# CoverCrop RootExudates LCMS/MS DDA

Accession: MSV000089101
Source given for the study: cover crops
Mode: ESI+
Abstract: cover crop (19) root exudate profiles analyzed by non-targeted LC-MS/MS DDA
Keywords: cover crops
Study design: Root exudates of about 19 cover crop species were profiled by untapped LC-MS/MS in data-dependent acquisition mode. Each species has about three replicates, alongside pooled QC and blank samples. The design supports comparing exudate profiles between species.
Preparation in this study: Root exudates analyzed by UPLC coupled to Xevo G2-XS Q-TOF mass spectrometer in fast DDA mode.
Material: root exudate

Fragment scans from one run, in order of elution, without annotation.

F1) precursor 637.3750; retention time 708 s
Mass,Relative
164.018,421
191.129,579
195.066,684
289.298,500
305.187,434
331.199,513
381.210,447
427.194,487
485.292,434
492.337,619
505.331,605
564.374,605
568.039,1000
619.321,500

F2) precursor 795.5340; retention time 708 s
Mass,Relative
210.122,62
299.163,57
367.160,45
465.805,99
479.037,43
533.121,71
665.243,71
683.063,42
729.389,57
755.436,48
755.465,42
761.926,57
762.390,43
795.525,1000

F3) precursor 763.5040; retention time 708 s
Mass,Relative
128.064,480
211.157,480
279.060,500
287.170,600
393.232,580
403.993,480
437.200,780
447.302,940
449.267,560
553.076,520
719.391,1000
722.983,540
723.343,580
744.463,600

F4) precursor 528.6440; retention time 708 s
Mass,Relative
134.105,414
185.085,414
296.864,552
299.259,483
322.268,465
343.182,483
359.241,673
364.926,448
416.372,448
429.174,500
441.362,1000
466.301,414
501.313,673
514.320,569

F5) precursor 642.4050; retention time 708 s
Mass,Relative
147.101,875
151.090,1000
233.115,500
280.839,641
360.194,703
378.274,563
464.328,484
469.358,547
482.310,563
531.098,469
531.992,484
545.403,641
561.227,438
580.413,688

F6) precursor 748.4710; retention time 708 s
Mass,Relative
164.117,112
208.048,84
281.194,75
309.162,146
444.188,109
454.199,196
469.083,286
545.361,93
649.367,78
667.169,127
671.461,106
703.369,78
716.445,106
748.465,1000

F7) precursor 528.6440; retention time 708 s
Mass,Relative
177.111,551
195.084,612
243.107,551
327.054,551
337.180,531
367.314,1000
370.139,531
389.331,510
411.054,510
453.210,653
487.337,510
501.307,571
510.469,898
511.379,510

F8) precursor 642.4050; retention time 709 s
Mass,Relative
170.127,818
197.098,637
211.126,1000
227.127,546
287.231,568
356.232,546
413.274,659
459.366,546
485.286,614
511.360,637
583.338,977
600.771,977
601.436,886
605.696,568

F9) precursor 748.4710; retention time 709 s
Mass,Relative
158.096,96
222.154,80
333.193,73
425.126,66
438.740,82
443.295,75
469.107,73
469.120,200
487.283,66
602.084,85
660.469,103
715.959,211
721.738,73
748.471,1000

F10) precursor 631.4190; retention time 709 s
Mass,Relative
138.093,500
275.237,728
281.204,514
311.288,457
353.173,1000
423.926,486
445.296,400
482.354,429
483.396,471
503.271,643
564.023,543
599.035,400
603.363,486
607.406,400

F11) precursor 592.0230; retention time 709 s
Mass,Relative
114.103,250
174.071,393
256.142,1000
267.181,402
278.170,295
317.213,259
330.655,259
489.150,286
514.441,295
548.408,473
562.229,295
566.831,464
574.444,411
575.377,366

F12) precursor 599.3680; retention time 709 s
Mass,Relative
199.097,91
244.180,85
274.044,154
301.220,135
311.311,88
332.329,101
342.223,91
428.237,195
429.219,97
439.736,163
443.314,101
495.894,154
578.025,104
599.370,1000

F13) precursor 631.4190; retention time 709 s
Mass,Relative
121.030,416
211.114,886
293.178,872
337.182,564
351.157,550
417.233,1000
417.251,926
418.249,591
430.182,738
451.249,470
530.944,443
585.487,497
591.292,564
613.520,510

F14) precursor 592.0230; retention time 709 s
Mass,Relative
71.054,766
175.131,617
252.981,681
277.200,915
278.194,702
325.333,787
388.233,808
453.386,702
506.945,638
533.387,851
547.396,1000
556.364,638
563.366,596
574.417,681

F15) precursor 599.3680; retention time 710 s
Mass,Relative
117.095,390
133.097,406
198.201,500
221.143,719
311.126,406
323.155,453
335.163,390
380.686,390
516.252,422
527.415,1000
549.748,406
564.604,578
581.373,703
582.458,515

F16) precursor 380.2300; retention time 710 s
Mass,Relative
165.091,141
172.076,169
186.085,223
224.108,151
228.112,197
280.171,295
280.183,181
281.179,134
298.192,141
299.196,278
362.249,1000
362.265,398
363.250,364
363.261,464

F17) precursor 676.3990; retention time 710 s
Mass,Relative
145.130,453
157.100,894
192.141,387
231.156,720
409.170,532
409.183,480
409.213,1000
422.311,373
563.388,373
619.405,507
623.915,387
631.119,987
635.384,560
661.731,453

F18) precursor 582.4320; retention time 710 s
Mass,Relative
139.076,53
223.154,46
239.139,53
283.263,1000
284.264,247
284.285,73
466.969,50
486.360,72
487.234,52
519.367,50
527.304,75
554.379,136
555.353,47
582.434,85

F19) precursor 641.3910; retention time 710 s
Mass,Relative
113.133,50
115.069,48
133.084,54
148.931,48
199.208,87
230.138,46
299.139,93
326.924,46
329.308,86
415.253,46
433.219,117
622.380,52
624.384,48
641.400,1000

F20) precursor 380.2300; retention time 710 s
Mass,Relative
95.091,184
149.133,160
172.076,93
177.164,86
224.114,102
249.064,102
280.163,86
280.178,232
281.178,151
298.183,86
306.189,106
362.249,1000
363.243,135
363.259,102

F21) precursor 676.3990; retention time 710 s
Mass,Relative
105.056,253
213.150,283
215.150,273
278.142,323
289.213,475
381.153,253
383.378,273
477.326,263
507.359,273
510.448,1000
611.386,303
637.010,303
653.426,414
665.207,283

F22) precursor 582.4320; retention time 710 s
Mass,Relative
89.059,146
100.113,62
175.136,68
283.264,1000
284.255,66
284.272,117
286.145,89
297.188,74
460.273,60
470.427,64
487.696,60
497.406,138
554.366,84
582.424,68

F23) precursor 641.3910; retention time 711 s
Mass,Relative
86.095,366
86.101,479
133.081,720
140.078,507
164.116,761
177.113,352
244.164,422
283.280,1000
320.190,690
387.269,775
506.829,986
531.341,465
597.158,394
607.113,437

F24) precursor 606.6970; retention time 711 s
Mass,Relative
115.083,97
123.123,93
219.217,104
291.213,107
329.136,166
329.171,325
351.054,125
421.223,118
434.818,172
467.111,139
514.340,275
541.452,136
544.456,111
606.703,1000

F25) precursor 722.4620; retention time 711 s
Mass,Relative
175.133,42
185.136,42
203.072,33
392.231,52
396.208,38
396.919,40
411.354,36
423.157,35
474.797,44
653.379,76
693.978,34
699.421,36
708.059,94
722.464,1000

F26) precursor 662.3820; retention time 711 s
Mass,Relative
131.111,350
144.071,438
277.161,463
305.177,938
305.301,938
342.219,488
390.299,438
500.438,413
547.960,1000
573.574,425
579.089,738
621.356,350
640.426,988
652.082,650

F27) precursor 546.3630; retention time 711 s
Mass,Relative
145.061,612
146.912,836
193.156,591
205.129,591
244.176,673
247.096,510
265.133,633
269.133,510
390.751,591
404.030,469
479.317,1000
480.322,775
505.297,918
515.439,571

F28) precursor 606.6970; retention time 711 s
Mass,Relative
281.186,609
307.268,681
325.187,609
329.126,268
337.188,239
353.120,290
384.279,406
417.116,485
418.249,225
535.459,268
543.351,225
565.312,427
571.541,1000
584.015,239

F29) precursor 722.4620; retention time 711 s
Mass,Relative
191.123,652
262.141,652
378.094,652
411.215,587
412.341,739
440.107,913
563.354,1000
616.459,674
618.274,783
625.552,717
632.109,674
632.397,717
699.769,674
705.425,652

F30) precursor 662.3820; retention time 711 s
Mass,Relative
115.079,456
261.051,456
273.172,868
345.209,1000
395.312,573
547.349,588
583.100,559
585.346,1000
607.262,485
621.328,676
634.068,927
639.857,471
640.710,750
645.463,617
